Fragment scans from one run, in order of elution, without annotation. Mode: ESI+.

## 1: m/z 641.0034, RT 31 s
191.9602 ... 282 / 211.9623 ... 313 / 247.9217 ... 232 / 317.9183 ... 232 / 350.9410 ... 282 / 357.2279 ... 192 / 360.3170 ... 202 / 408.8401 ... 262 / 408.9600 ... 192 / 412.9924 ... 232 / 413.9691 ... 182 / 419.9753 ... 242 / 445.9911 ... 282 / 455.9915 ... 192 / 481.9776 ... 212 / 520.0009 ... 272 / 539.0009 ... 232 / 554.0928 ... 242 / 562.2911 ... 303 / 563.0276 ... 252 / 602.0197 ... 525 / 604.0444 ... 252 / 605.9421 ... 272 / 641.0063 ... 999

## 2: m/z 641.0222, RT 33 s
266.0888 ... 293 / 275.1942 ... 293 / 311.9415 ... 266 / 313.1964 ... 400 / 321.2206 ... 346 / 383.0635 ... 333 / 412.9464 ... 213 / 425.9813 ... 346 / 453.9691 ... 226 / 455.9813 ... 226 / 477.9735 ... 346 / 501.0011 ... 320 / 525.7799 ... 320 / 536.0272 ... 226 / 540.0110 ... 506 / 542.9963 ... 266 / 548.3608 ... 653 / 552.8704 ... 266 / 559.9059 ... 253 / 559.9565 ... 253 / 562.0126 ... 453 / 582.0113 ... 226 / 602.0206 ... 999 / 606.8339 ... 320 / 626.9866 ... 266

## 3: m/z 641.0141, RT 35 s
132.9844 ... 263 / 191.9568 ... 221 / 206.9733 ... 315 / 228.9566 ... 273 / 245.9705 ... 231 / 273.0259 ... 252 / 283.9303 ... 305 / 331.9480 ... 368 / 348.9562 ... 221 / 367.0729 ... 389 / 388.0800 ... 431 / 388.9384 ... 210 / 393.9658 ... 200 / 414.9538 ... 252 / 472.9131 ... 200 / 478.0017 ... 252 / 480.9833 ... 231 / 501.9907 ... 326 / 521.9966 ... 210 / 529.0929 ... 347 / 538.0121 ... 421 / 540.0090 ... 231 / 540.7610 ... 200 / 552.7109 ... 200 / 562.0157 ... 200 / 602.0163 ... 999 / 622.8271 ... 252 / 637.9970 ... 326

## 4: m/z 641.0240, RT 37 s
189.0326 ... 119 / 204.9727 ... 119 / 228.0182 ... 179 / 230.0807 ... 238 / 247.9319 ... 112 / 368.8018 ... 119 / 373.9501 ... 139 / 374.9539 ... 179 / 430.8880 ... 126 / 435.9784 ... 172 / 457.9100 ... 146 / 500.7855 ... 132 / 504.6813 ... 146 / 510.7250 ... 126 / 520.7893 ... 139 / 525.1874 ... 212 / 539.0173 ... 198 / 587.8156 ... 119 / 602.0254 ... 999 / 603.0292 ... 106 / 605.3483 ... 132 / 614.7570 ... 159 / 638.9737 ... 112

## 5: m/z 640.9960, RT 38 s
185.9446 ... 433 / 216.0125 ... 383 / 244.8783 ... 350 / 309.9404 ... 466 / 310.9957 ... 517 / 352.0161 ... 333 / 364.8701 ... 416 / 365.8966 ... 383 / 393.9673 ... 500 / 426.7132 ... 433 / 433.1494 ... 366 / 445.8541 ... 500 / 490.8701 ... 333 / 516.9628 ... 300 / 519.0132 ... 300 / 522.0029 ... 300 / 538.0175 ... 483 / 540.0116 ... 333 / 544.7578 ... 416 / 555.9559 ... 350 / 562.0114 ... 350 / 570.7764 ... 383 / 579.9880 ... 366 / 582.0070 ... 366 / 602.0236 ... 999 / 604.0264 ... 383 / 606.9189 ... 300

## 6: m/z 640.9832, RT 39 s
190.9800 ... 156 / 204.9765 ... 164 / 207.9572 ... 213 / 224.9729 ... 172 / 250.9822 ... 287 / 267.9433 ... 254 / 275.9843 ... 164 / 284.0269 ... 131 / 290.9284 ... 213 / 316.9516 ... 139 / 337.2059 ... 164 / 338.9056 ... 188 / 375.9669 ... 262 / 429.1705 ... 131 / 455.9958 ... 205 / 457.9745 ... 164 / 477.9965 ... 139 / 485.7018 ... 164 / 492.7803 ... 205 / 544.8544 ... 205 / 569.7484 ... 164 / 582.0096 ... 156 / 583.0203 ... 188 / 600.5922 ... 229 / 602.0281 ... 999 / 603.0210 ... 319 / 606.5118 ... 205 / 633.7205 ... 147

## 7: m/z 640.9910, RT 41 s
184.9623 ... 319 / 248.9199 ... 291 / 254.9434 ... 389 / 265.8365 ... 236 / 311.9854 ... 375 / 337.2106 ... 291 / 422.9680 ... 319 / 432.8224 ... 333 / 433.6544 ... 222 / 435.9785 ... 278 / 460.3078 ... 402 / 481.9343 ... 514 / 517.9913 ... 999 / 576.1859 ... 319 / 601.9662 ... 236 / 602.0253 ... 486 / 603.0354 ... 278 / 615.8607 ... 264 / 637.6384 ... 291 / 638.9764 ... 236

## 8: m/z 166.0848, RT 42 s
84.9598 ... 429 / 97.9913 ... 67 / 102.9682 ... 80 / 107.0439 ... 96 / 120.0592 ... 77 / 120.0818 ... 999 / 121.0829 ... 74 / 124.0871 ... 131 / 125.9847 ... 166 / 131.0495 ... 86 / 136.9539 ... 93 / 142.9674 ... 58 / 143.9949 ... 74 / 147.9401 ... 51 / 149.0587 ... 93 / 153.9795 ... 58 / 162.0075 ... 247 / 166.0864 ... 599

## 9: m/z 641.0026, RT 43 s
204.9738 ... 210 / 235.0821 ... 133 / 249.9280 ... 140 / 270.9897 ... 217 / 311.9480 ... 147 / 368.3492 ... 189 / 372.9563 ... 238 / 375.9540 ... 175 / 393.9640 ... 126 / 437.1067 ... 140 / 437.2079 ... 140 / 476.0073 ... 147 / 477.9300 ... 189 / 477.9819 ... 154 / 492.7731 ... 147 / 496.9814 ... 168 / 538.0116 ... 196 / 539.9689 ... 126 / 559.1356 ... 230 / 562.0386 ... 175 / 582.0342 ... 217 / 602.0385 ... 475 / 603.0354 ... 147 / 603.1237 ... 147 / 614.4635 ... 161 / 615.7027 ... 238 / 634.7023 ... 140 / 640.9966 ... 999

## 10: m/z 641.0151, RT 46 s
183.9507 ... 110 / 194.8838 ... 105 / 204.0800 ... 184 / 210.8955 ... 137 / 214.0405 ... 168 / 227.9676 ... 105 / 228.9063 ... 121 / 265.9474 ... 158 / 287.9224 ... 147 / 349.9389 ... 100 / 350.9482 ... 126 / 368.9921 ... 126 / 389.9707 ... 84 / 393.9585 ... 95 / 427.2741 ... 121 / 449.9660 ... 100 / 457.0653 ... 95 / 459.9290 ... 110 / 506.8492 ... 121 / 509.8856 ... 95 / 511.9400 ... 84 / 519.0117 ... 95 / 541.9955 ... 147 / 546.8145 ... 121 / 602.0303 ... 999 / 603.0305 ... 158 / 620.9962 ... 89 / 622.0140 ... 216

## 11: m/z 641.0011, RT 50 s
89.9897 ... 163 / 247.9283 ... 178 / 269.9371 ... 403 / 270.0009 ... 163 / 274.9333 ... 139 / 287.9362 ... 201 / 311.9530 ... 132 / 315.9139 ... 170 / 317.9897 ... 271 / 351.9680 ... 217 / 373.9669 ... 194 / 391.9785 ... 132 / 405.9161 ... 263 / 412.9606 ... 294 / 436.0080 ... 163 / 476.0028 ... 147 / 485.7601 ... 201 / 489.2267 ... 139 / 498.9967 ... 170 / 518.0103 ... 178 / 535.7486 ... 186 / 537.9587 ... 139 / 542.0005 ... 232 / 562.0217 ... 232 / 591.0032 ... 163 / 602.0139 ... 999 / 603.0215 ... 271 / 641.0071 ... 619

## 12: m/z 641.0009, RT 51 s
191.9559 ... 160 / 254.9296 ... 185 / 288.9320 ... 218 / 331.9512 ... 185 / 405.2144 ... 260 / 415.9615 ... 160 / 449.9281 ... 193 / 471.0114 ... 243 / 472.7536 ... 193 / 474.0662 ... 193 / 485.7843 ... 227 / 501.9910 ... 285 / 518.0073 ... 193 / 520.0057 ... 168 / 520.3589 ... 269 / 538.0090 ... 168 / 540.0075 ... 336 / 562.0093 ... 168 / 573.4813 ... 201 / 580.5320 ... 269 / 583.0341 ... 193 / 591.7439 ... 218 / 600.3951 ... 193 / 602.0272 ... 789 / 603.0239 ... 378 / 617.9402 ... 185 / 617.9737 ... 252 / 641.0007 ... 999

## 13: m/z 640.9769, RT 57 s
123.0749 ... 281 / 229.9731 ... 271 / 248.9805 ... 271 / 250.9438 ... 281 / 281.9667 ... 312 / 308.0912 ... 218 / 309.9444 ... 198 / 310.9345 ... 291 / 355.7036 ... 312 / 358.8292 ... 218 / 376.9219 ... 291 / 386.7661 ... 250 / 393.9690 ... 489 / 419.9683 ... 250 / 420.5027 ... 291 / 434.9745 ... 281 / 439.9185 ... 208 / 483.7722 ... 416 / 516.8525 ... 364 / 529.8281 ... 312 / 541.9999 ... 260 / 561.5187 ... 229 / 582.6249 ... 281 / 601.0619 ... 312 / 602.0262 ... 999 / 603.0337 ... 364 / 617.9583 ... 229 / 618.0030 ... 437

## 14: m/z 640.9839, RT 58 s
156.9960 ... 275 / 183.9537 ... 193 / 212.9153 ... 247 / 244.9232 ... 202 / 292.9279 ... 202 / 311.9514 ... 156 / 337.2097 ... 174 / 391.9695 ... 238 / 395.8192 ... 312 / 420.0989 ... 257 / 440.9665 ... 193 / 455.9971 ... 229 / 475.7627 ... 339 / 496.8321 ... 257 / 521.9933 ... 156 / 541.9380 ... 229 / 542.0103 ... 238 / 545.0048 ... 229 / 555.2690 ... 229 / 562.0146 ... 156 / 582.0205 ... 238 / 597.0972 ... 247 / 600.9410 ... 211 / 602.0316 ... 999 / 603.0063 ... 211 / 623.0283 ... 211 / 634.2763 ... 156 / 637.9611 ... 238

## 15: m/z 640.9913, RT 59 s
199.0601 ... 193 / 208.8516 ... 408 / 266.9245 ... 279 / 270.9238 ... 215 / 283.9519 ... 365 / 314.9383 ... 258 / 334.9304 ... 344 / 351.9542 ... 269 / 395.0101 ... 204 / 409.7849 ... 258 / 435.9807 ... 258 / 500.9959 ... 183 / 513.7985 ... 419 / 514.7818 ... 247 / 516.7958 ... 183 / 519.0040 ... 301 / 538.0124 ... 279 / 539.9982 ... 193 / 562.0043 ... 247 / 571.1907 ... 226 / 582.0193 ... 451 / 591.4417 ... 236 / 598.7153 ... 172 / 602.0241 ... 999 / 603.8113 ... 215 / 617.9868 ... 226 / 621.9604 ... 258 / 627.8082 ... 258

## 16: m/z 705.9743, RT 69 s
226.8396 ... 68 / 228.9118 ... 72 / 250.9567 ... 65 / 268.9858 ... 103 / 274.9316 ... 96 / 381.0292 ... 62 / 409.0041 ... 103 / 467.1375 ... 82 / 470.8425 ... 68 / 477.9935 ... 79 / 487.9412 ... 82 / 492.9218 ... 99 / 499.7692 ... 55 / 517.9781 ... 68 / 535.9531 ... 92 / 540.0215 ... 82 / 580.5845 ... 103 / 601.9623 ... 75 / 602.0082 ... 116 / 622.0071 ... 92 / 641.0002 ... 79 / 644.0145 ... 999 / 644.1175 ... 62 / 665.9150 ... 99 / 677.9872 ... 79 / 696.6943 ... 58

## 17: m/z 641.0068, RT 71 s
178.9030 ... 72 / 224.9748 ... 77 / 291.0011 ... 77 / 311.9401 ... 94 / 326.8110 ... 119 / 341.9485 ... 102 / 347.7798 ... 94 / 373.9694 ... 106 / 375.9363 ... 115 / 390.8301 ... 77 / 456.8798 ... 77 / 456.9701 ... 85 / 476.9590 ... 77 / 488.9048 ... 153 / 495.7377 ... 72 / 527.7464 ... 77 / 534.7719 ... 98 / 538.0234 ... 196 / 582.0067 ... 191 / 602.0379 ... 319 / 603.0340 ... 102 / 617.9835 ... 106 / 622.0302 ... 94 / 627.1265 ... 72 / 629.7216 ... 102 / 637.9670 ... 77 / 641.0022 ... 999

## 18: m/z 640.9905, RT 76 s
125.9918 ... 452 / 243.9313 ... 428 / 248.9874 ... 404 / 268.9884 ... 690 / 270.8977 ... 571 / 284.8972 ... 619 / 293.9365 ... 571 / 330.8838 ... 404 / 351.9578 ... 619 / 367.1544 ... 381 / 422.8620 ... 452 / 434.7780 ... 523 / 479.9786 ... 500 / 521.9655 ... 452 / 562.0056 ... 856 / 596.4099 ... 452 / 600.7762 ... 500 / 600.8575 ... 690 / 603.7765 ... 595 / 604.2240 ... 452 / 631.0046 ... 999

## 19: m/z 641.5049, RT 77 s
186.9606 ... 808 / 224.9860 ... 510 / 229.9164 ... 468 / 237.9449 ... 638 / 269.9414 ... 446 / 290.9289 ... 468 / 306.9335 ... 383 / 313.9360 ... 425 / 331.1987 ... 446 / 333.9330 ... 361 / 371.9724 ... 638 / 463.6762 ... 404 / 478.8448 ... 446 / 517.8807 ... 468 / 522.0005 ... 468 / 539.9947 ... 425 / 542.0073 ... 617 / 542.7870 ... 638 / 565.0225 ... 595 / 568.7712 ... 404 / 582.0183 ... 914 / 583.0388 ... 383 / 602.0253 ... 999 / 603.0300 ... 383 / 622.0096 ... 468 / 637.9844 ... 468 / 638.9548 ... 404 / 639.3335 ... 510

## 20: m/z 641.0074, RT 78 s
254.9290 ... 210 / 286.9339 ... 218 / 349.9653 ... 176 / 408.9073 ... 143 / 433.9872 ... 218 / 456.9806 ... 176 / 465.3166 ... 143 / 477.9922 ... 143 / 481.9292 ... 185 / 516.9288 ... 151 / 518.0010 ... 168 / 539.9972 ... 160 / 554.2925 ... 285 / 571.3959 ... 143 / 575.7092 ... 134 / 582.0428 ... 260 / 602.0410 ... 403 / 619.9645 ... 185 / 621.8932 ... 168 / 637.9324 ... 151 / 638.0361 ... 160 / 639.4713 ... 210 / 641.0151 ... 999

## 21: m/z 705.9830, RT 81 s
88.0789 ... 191 / 241.9080 ... 149 / 298.0056 ... 88 / 316.9395 ... 149 / 328.0405 ... 124 / 339.2097 ... 139 / 354.9638 ... 93 / 357.2314 ... 93 / 401.4531 ... 170 / 420.8652 ... 103 / 434.9603 ... 119 / 440.9732 ... 103 / 451.2748 ... 98 / 458.1692 ... 165 / 508.9653 ... 103 / 520.0220 ... 93 / 527.7785 ... 165 / 577.0536 ... 88 / 582.0112 ... 88 / 599.9541 ... 98 / 602.0319 ... 165 / 618.7372 ... 93 / 623.0180 ... 113 / 644.0103 ... 999 / 645.0090 ... 294 / 662.8661 ... 155 / 684.7365 ... 98 / 689.9985 ... 98

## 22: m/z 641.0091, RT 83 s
159.0036 ... 120 / 186.0142 ... 99 / 222.1121 ... 95 / 227.9553 ... 111 / 231.0892 ... 116 / 267.9519 ... 128 / 274.9374 ... 111 / 296.9451 ... 83 / 311.0025 ... 116 / 328.9589 ... 111 / 371.9700 ... 103 / 382.9083 ... 91 / 405.8959 ... 87 / 435.9788 ... 78 / 454.0456 ... 116 / 455.6923 ... 87 / 455.9892 ... 91 / 460.9823 ... 91 / 479.9909 ... 116 / 518.0172 ... 182 / 577.9480 ... 87 / 582.0247 ... 281 / 602.0276 ... 400 / 602.1931 ... 91 / 606.5021 ... 103 / 615.6890 ... 103 / 621.9988 ... 87 / 641.0089 ... 999

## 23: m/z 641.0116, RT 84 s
186.9692 ... 150 / 198.0083 ... 171 / 247.9354 ... 128 / 266.9410 ... 171 / 267.9394 ... 150 / 286.9321 ... 200 / 320.9380 ... 136 / 327.8919 ... 214 / 337.0230 ... 128 / 351.9653 ... 171 / 383.2933 ... 221 / 389.9775 ... 214 / 455.9901 ... 157 / 464.1710 ... 128 / 470.9062 ... 185 / 490.7542 ... 136 / 498.0008 ... 185 / 499.9610 ... 228 / 517.9354 ... 143 / 518.0148 ... 185 / 522.0070 ... 157 / 581.9799 ... 150 / 583.0283 ... 157 / 592.7745 ... 143 / 602.0280 ... 999 / 606.1432 ... 150 / 619.9397 ... 185 / 637.9940 ... 300

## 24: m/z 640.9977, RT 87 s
140.0588 ... 287 / 141.9979 ... 287 / 201.9794 ... 207 / 212.9136 ... 218 / 271.9375 ... 241 / 285.9512 ... 253 / 290.0015 ... 310 / 291.0714 ... 230 / 314.9515 ... 195 / 331.9572 ... 310 / 371.9652 ... 276 / 374.3605 ... 310 / 393.9691 ... 413 / 434.9528 ... 264 / 437.8144 ... 287 / 455.9980 ... 207 / 456.9882 ... 230 / 483.9796 ... 345 / 520.0027 ... 391 / 528.8068 ... 253 / 540.9965 ... 230 / 549.9037 ... 230 / 562.0052 ... 287 / 582.0238 ... 379 / 602.0271 ... 999 / 603.0396 ... 356 / 605.7908 ... 241 / 616.7652 ... 402

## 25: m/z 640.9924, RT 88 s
81.9320 ... 117 / 167.9594 ... 89 / 206.9263 ... 135 / 228.9696 ... 84 / 231.9270 ... 98 / 269.9684 ... 149 / 290.9288 ... 131 / 297.9467 ... 98 / 353.9384 ... 79 / 363.0888 ... 135 / 393.9621 ... 75 / 400.9779 ... 103 / 455.9819 ... 131 / 459.9831 ... 98 / 475.9842 ... 79 / 478.0017 ... 117 / 501.9794 ... 140 / 502.9570 ... 121 / 571.2376 ... 135 / 582.0063 ... 89 / 583.1766 ... 89 / 601.9630 ... 145 / 602.0203 ... 999 / 604.0255 ... 112 / 617.9684 ... 75 / 622.0269 ... 75 / 637.9786 ... 131

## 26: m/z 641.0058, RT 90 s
189.9419 ... 153 / 232.9639 ... 210 / 242.9525 ... 258 / 254.9204 ... 193 / 288.9368 ... 210 / 289.9140 ... 169 / 309.0757 ... 169 / 319.0190 ... 185 / 319.1522 ... 185 / 331.9536 ... 161 / 349.9710 ... 210 / 362.9282 ... 153 / 368.8603 ... 153 / 373.9616 ... 218 / 395.6568 ... 161 / 426.2880 ... 177 / 455.0258 ... 201 / 455.9852 ... 274 / 457.9815 ... 210 / 518.0010 ... 258 / 541.9913 ... 169 / 568.1762 ... 201 / 571.8901 ... 193 / 587.7195 ... 193 / 602.0159 ... 999 / 617.9695 ... 161 / 637.9581 ... 322 / 640.9993 ... 870

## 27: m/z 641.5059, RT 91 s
212.9117 ... 106 / 245.9337 ... 92 / 246.9222 ... 154 / 263.9473 ... 116 / 278.9488 ... 77 / 333.9495 ... 92 / 351.9688 ... 145 / 393.9631 ... 77 / 455.9835 ... 97 / 457.9977 ... 82 / 460.1352 ... 101 / 471.1993 ... 145 / 477.9689 ... 159 / 499.9920 ... 87 / 502.9936 ... 135 / 519.9963 ... 87 / 541.9863 ... 82 / 553.8195 ... 121 / 559.7923 ... 97 / 563.0101 ... 125 / 577.9503 ... 82 / 581.9050 ... 92 / 582.0143 ... 106 / 599.3886 ... 159 / 602.0223 ... 999 / 603.0173 ... 410 / 639.9745 ... 111 / 641.5062 ... 473

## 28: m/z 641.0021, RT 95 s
167.9706 ... 117 / 205.9771 ... 117 / 218.9352 ... 243 / 309.9437 ... 96 / 331.0335 ... 177 / 342.8416 ... 91 / 349.8758 ... 137 / 410.7672 ... 152 / 414.0474 ... 91 / 415.9683 ... 107 / 457.7917 ... 81 / 464.1003 ... 188 / 491.9908 ... 117 / 518.0018 ... 86 / 538.0394 ... 162 / 541.8747 ... 86 / 550.7239 ... 96 / 562.0295 ... 132 / 568.8657 ... 193 / 582.0173 ... 162 / 585.0066 ... 96 / 602.0259 ... 766 / 602.8679 ... 96 / 606.8513 ... 101 / 639.3741 ... 91 / 641.0065 ... 999

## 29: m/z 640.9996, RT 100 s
204.9730 ... 145 / 226.8662 ... 114 / 229.9227 ... 136 / 289.0482 ... 83 / 290.0074 ... 114 / 294.9495 ... 83 / 295.1807 ... 110 / 332.9496 ... 105 / 334.9356 ... 105 / 339.2220 ... 140 / 393.9729 ... 70 / 396.8134 ... 96 / 435.1699 ... 118 / 444.4511 ... 241 / 445.8328 ... 79 / 455.9943 ... 101 / 499.0081 ... 127 / 520.0117 ... 83 / 523.8615 ... 92 / 540.0136 ... 110 / 559.0912 ... 88 / 602.0231 ... 526 / 617.9671 ... 83 / 622.0178 ... 75 / 623.0416 ... 70 / 637.9675 ... 83 / 641.0044 ... 999

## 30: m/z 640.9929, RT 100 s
138.9865 ... 301 / 147.1242 ... 424 / 243.9379 ... 329 / 246.9229 ... 233 / 249.9936 ... 370 / 252.9220 ... 370 / 292.9855 ... 274 / 310.0198 ... 329 / 311.9603 ... 315 / 318.9402 ... 370 / 331.9663 ... 410 / 336.9286 ... 233 / 373.9612 ... 342 / 376.9637 ... 287 / 432.7423 ... 246 / 437.7046 ... 424 / 439.9424 ... 301 / 450.9692 ... 260 / 495.8498 ... 479 / 520.0057 ... 274 / 576.9336 ... 438 / 582.0162 ... 287 / 583.0147 ... 383 / 584.0240 ... 260 / 602.0316 ... 999 / 603.0270 ... 534 / 621.0209 ... 274 / 622.2181 ... 315

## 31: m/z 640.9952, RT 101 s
202.9538 ... 307 / 267.7927 ... 263 / 275.0829 ... 538 / 279.7799 ... 373 / 311.9355 ... 252 / 321.1111 ... 230 / 332.2144 ... 187 / 344.0144 ... 230 / 353.9709 ... 220 / 370.9742 ... 285 / 472.9760 ... 252 / 485.8156 ... 285 / 497.9813 ... 307 / 520.8074 ... 252 / 542.0089 ... 516 / 545.4164 ... 450 / 561.0145 ... 439 / 562.0199 ... 198 / 563.0448 ... 209 / 571.9750 ... 198 / 579.9568 ... 307 / 581.9292 ... 209 / 599.3203 ... 209 / 602.0454 ... 746 / 602.9493 ... 241 / 617.4034 ... 263 / 638.9750 ... 220 / 640.9959 ... 999

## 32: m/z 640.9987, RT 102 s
125.9908 ... 126 / 267.9430 ... 107 / 329.9615 ... 112 / 343.9005 ... 92 / 355.2476 ... 199 / 371.9756 ... 102 / 386.9117 ... 126 / 393.1027 ... 121 / 393.9650 ... 213 / 406.9220 ... 155 / 425.9494 ... 165 / 444.0235 ... 116 / 455.9985 ... 141 / 456.9437 ... 126 / 476.9929 ... 121 / 497.9382 ... 87 / 499.8342 ... 107 / 540.0002 ... 223 / 540.0428 ... 145 / 580.9606 ... 107 / 602.0227 ... 572 / 622.0259 ... 131 / 637.0868 ... 126 / 640.9992 ... 999

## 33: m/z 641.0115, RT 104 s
219.0527 ... 240 / 228.9608 ... 185 / 232.8976 ... 222 / 243.9333 ... 148 / 269.9355 ... 166 / 272.9767 ... 240 / 386.9620 ... 157 / 391.1117 ... 185 / 448.9442 ... 185 / 455.9852 ... 222 / 517.9952 ... 351 / 521.9969 ... 278 / 527.0253 ... 157 / 534.9825 ... 213 / 542.0135 ... 157 / 542.7766 ... 176 / 559.6935 ... 231 / 567.9418 ... 185 / 569.9290 ... 194 / 584.0325 ... 166 / 586.2228 ... 240 / 599.1903 ... 351 / 602.0193 ... 675 / 611.9888 ... 240 / 621.9841 ... 166 / 622.0415 ... 213 / 631.8542 ... 176 / 641.0056 ... 999

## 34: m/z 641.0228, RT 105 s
163.9483 ... 233 / 182.9714 ... 200 / 194.9728 ... 166 / 254.0225 ... 183 / 310.9294 ... 225 / 316.9485 ... 166 / 319.1954 ... 158 / 328.9919 ... 191 / 379.9911 ... 341 / 382.1374 ... 150 / 387.4784 ... 225 / 390.9803 ... 158 / 403.1072 ... 258 / 434.8422 ... 150 / 466.9409 ... 308 / 482.2624 ... 200 / 486.8036 ... 158 / 488.8541 ... 158 / 518.0082 ... 308 / 535.9371 ... 233 / 546.7727 ... 166 / 564.0386 ... 158 / 582.0048 ... 250 / 602.0121 ... 999 / 603.0350 ... 166 / 630.6554 ... 158 / 630.8306 ... 175 / 637.3979 ... 175

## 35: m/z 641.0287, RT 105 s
135.0031 ... 115 / 178.0631 ... 120 / 186.9624 ... 105 / 205.9618 ... 166 / 229.9840 ... 110 / 269.9212 ... 146 / 328.9369 ... 151 / 356.2719 ... 100 / 402.7863 ... 100 / 405.0543 ... 141 / 425.3375 ... 186 / 443.1850 ... 130 / 454.7036 ... 135 / 466.8980 ... 181 / 499.9274 ... 156 / 500.5109 ... 130 / 513.9368 ... 115 / 525.1179 ... 166 / 539.9060 ... 105 / 561.9966 ... 271 / 569.0510 ... 110 / 570.8488 ... 130 / 582.0551 ... 110 / 600.9896 ... 171 / 602.0208 ... 999 / 603.0348 ... 176 / 616.0618 ... 141 / 617.9692 ... 201

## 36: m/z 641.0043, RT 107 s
214.9140 ... 84 / 240.9272 ... 111 / 252.9638 ... 84 / 288.9356 ... 151 / 288.9862 ... 119 / 303.9141 ... 151 / 310.9414 ... 171 / 321.7957 ... 84 / 334.0083 ... 107 / 350.8966 ... 131 / 393.9806 ... 151 / 417.2297 ... 107 / 419.9950 ... 84 / 429.7904 ... 107 / 468.8838 ... 96 / 475.9297 ... 92 / 517.9975 ... 139 / 519.0187 ... 103 / 540.0004 ... 107 / 543.0228 ... 127 / 549.0154 ... 92 / 562.9077 ... 111 / 563.9701 ... 107 / 582.0138 ... 100 / 582.9457 ... 111 / 600.3195 ... 135 / 602.0154 ... 426 / 640.9980 ... 999

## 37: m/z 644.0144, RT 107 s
78.0738 ... 21 / 87.0421 ... 17 / 131.0822 ... 21 / 256.9034 ... 20 / 285.9521 ... 19 / 287.9556 ... 30 / 303.8986 ... 17 / 318.9458 ... 17 / 373.9529 ... 29 / 456.9854 ... 28 / 522.9714 ... 18 / 538.0027 ... 22 / 542.8495 ... 25 / 549.8382 ... 18 / 550.7734 ... 21 / 592.6450 ... 19 / 601.9392 ... 18 / 602.0249 ... 146 / 602.9195 ... 23 / 603.0167 ... 29 / 615.8655 ... 18 / 622.0642 ... 27 / 622.2711 ... 18 / 640.9108 ... 25 / 641.0154 ... 167 / 641.4908 ... 21 / 641.9946 ... 61 / 644.0106 ... 999

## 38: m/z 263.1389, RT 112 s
134.0944 ... 114 / 136.9991 ... 75 / 194.9883 ... 211 / 198.1134 ... 119 / 216.9309 ... 97 / 222.0949 ... 145 / 261.1310 ... 999

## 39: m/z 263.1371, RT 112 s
117.0577 ... 67 / 118.9222 ... 79 / 181.1006 ... 81 / 216.8913 ... 37 / 241.0893 ... 44 / 261.1285 ... 999

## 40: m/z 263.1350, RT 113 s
132.9055 ... 56 / 145.0674 ... 80 / 154.9419 ... 56 / 205.0894 ... 72 / 207.0539 ... 64 / 216.9408 ... 53 / 223.0751 ... 61 / 261.1299 ... 999 / 263.1382 ... 391

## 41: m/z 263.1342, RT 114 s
124.0782 ... 102 / 196.9216 ... 54 / 222.8617 ... 70 / 234.1120 ... 80 / 235.0635 ... 96 / 259.8239 ... 51 / 261.1296 ... 999 / 263.1380 ... 386

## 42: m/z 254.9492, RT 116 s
84.9555 ... 74 / 89.0566 ... 98 / 130.9595 ... 53 / 133.0856 ... 133 / 149.1300 ... 68 / 169.9382 ... 74 / 187.0588 ... 104 / 195.0753 ... 56 / 195.1300 ... 166 / 207.1197 ... 110 / 228.0572 ... 74 / 235.0672 ... 53 / 237.1293 ... 95 / 239.1477 ... 999 / 250.9380 ... 50 / 253.0578 ... 53 / 254.9453 ... 77

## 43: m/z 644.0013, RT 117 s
225.9904 ... 42 / 229.9884 ... 52 / 246.9157 ... 48 / 290.9240 ... 58 / 319.1922 ... 48 / 331.9493 ... 75 / 374.8478 ... 42 / 464.1459 ... 46 / 485.2414 ... 46 / 521.9827 ... 73 / 524.0914 ... 42 / 538.0112 ... 42 / 542.0018 ... 46 / 547.6022 ... 44 / 548.7598 ... 50 / 552.0321 ... 60 / 565.1163 ... 54 / 573.1420 ... 40 / 578.8657 ... 40 / 582.0450 ... 54 / 582.6375 ... 52 / 584.0303 ... 75 / 584.8011 ... 42 / 602.0213 ... 187 / 617.9607 ... 52 / 641.0032 ... 509 / 641.4891 ... 102 / 644.0098 ... 999

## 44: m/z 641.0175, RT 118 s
167.0196 ... 246 / 225.0493 ... 226 / 225.9649 ... 213 / 234.9221 ... 180 / 239.0642 ... 140 / 292.9203 ... 160 / 299.1891 ... 153 / 309.9481 ... 160 / 331.9412 ... 160 / 332.0019 ... 160 / 332.9403 ... 260 / 373.9594 ... 280 / 418.8076 ... 200 / 436.9573 ... 193 / 440.9779 ... 140 / 455.9862 ... 273 / 479.9805 ... 160 / 493.0838 ... 146 / 515.3766 ... 200 / 520.0046 ... 253 / 529.9854 ... 193 / 562.0077 ... 160 / 590.9008 ... 153 / 592.1722 ... 360 / 602.0168 ... 999 / 603.0340 ... 193 / 633.0030 ... 153 / 637.9795 ... 173

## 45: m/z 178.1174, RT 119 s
91.0542 ... 149 / 103.0568 ... 45 / 115.0585 ... 97 / 119.0485 ... 245 / 133.9242 ... 65 / 150.0134 ... 54 / 178.1213 ... 999

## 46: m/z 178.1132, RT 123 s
119.0324 ... 232 / 119.0473 ... 999 / 132.0034 ... 283 / 139.0352 ... 222

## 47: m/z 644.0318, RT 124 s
207.9687 ... 115 / 224.9433 ... 100 / 229.9228 ... 105 / 246.9162 ... 110 / 251.9246 ... 125 / 268.9245 ... 110 / 301.1480 ... 95 / 311.9512 ... 215 / 314.0163 ... 110 / 327.9606 ... 150 / 332.9538 ... 165 / 342.0686 ... 140 / 437.9199 ... 140 / 456.9947 ... 105 / 497.9872 ... 110 / 505.2931 ... 95 / 517.9828 ... 110 / 520.0065 ... 100 / 538.0132 ... 150 / 551.9725 ... 115 / 557.6166 ... 110 / 581.9885 ... 155 / 600.9393 ... 115 / 602.0254 ... 999 / 604.0457 ... 150 / 637.9843 ... 245 / 641.0005 ... 579 / 642.0139 ... 100

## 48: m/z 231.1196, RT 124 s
97.0626 ... 111 / 114.1020 ... 107 / 142.0466 ... 80 / 151.9928 ... 114 / 184.1878 ... 54 / 192.9152 ... 107 / 200.9608 ... 74 / 200.9826 ... 87 / 205.1404 ... 84 / 209.0353 ... 90 / 213.9187 ... 60 / 231.1216 ... 999

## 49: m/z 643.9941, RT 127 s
214.0334 ... 164 / 236.0206 ... 157 / 248.9859 ... 164 / 253.1599 ... 264 / 276.8512 ... 328 / 276.9770 ... 257 / 290.8972 ... 164 / 296.9292 ... 143 / 311.1659 ... 171 / 329.0972 ... 278 / 332.9654 ... 164 / 337.2061 ... 214 / 364.8952 ... 178 / 371.9678 ... 228 / 414.9530 ... 235 / 481.0193 ... 250 / 518.0033 ... 393 / 542.0158 ... 193 / 562.0128 ... 200 / 582.0231 ... 257 / 602.0290 ... 749 / 623.0190 ... 186 / 637.9719 ... 214 / 641.0099 ... 999 / 641.5041 ... 742 / 641.9260 ... 164 / 642.0278 ... 421 / 642.1826 ... 214

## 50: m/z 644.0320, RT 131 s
208.0262 ... 121 / 236.0434 ... 151 / 247.9299 ... 133 / 250.9388 ... 139 / 313.9399 ... 145 / 333.0503 ... 145 / 361.9447 ... 127 / 372.0923 ... 242 / 414.9497 ... 145 / 450.9046 ... 206 / 487.9879 ... 188 / 508.7068 ... 176 / 518.9681 ... 139 / 538.0323 ... 170 / 542.0034 ... 309 / 548.9263 ... 151 / 582.0133 ... 164 / 601.9446 ... 127 / 601.9764 ... 260 / 602.0244 ... 969 / 602.9531 ... 145 / 603.0395 ... 139 / 605.3514 ... 236 / 617.9705 ... 176 / 639.9594 ... 164 / 640.9310 ... 327 / 641.0037 ... 999 / 641.5208 ... 212

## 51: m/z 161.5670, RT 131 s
117.9752 ... 407 / 126.0447 ... 559 / 138.0145 ... 457 / 139.0502 ... 542 / 140.0590 ... 999 / 142.9977 ... 407 / 150.9811 ... 965 / 155.9764 ... 288

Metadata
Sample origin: Homo sapiens
Acquired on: maXis
Study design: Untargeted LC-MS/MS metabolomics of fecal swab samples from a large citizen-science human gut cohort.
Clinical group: unhealthy (not otherwise specified)
Extract: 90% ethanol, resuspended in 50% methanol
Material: feces
Title: AmericanGut3K dataset
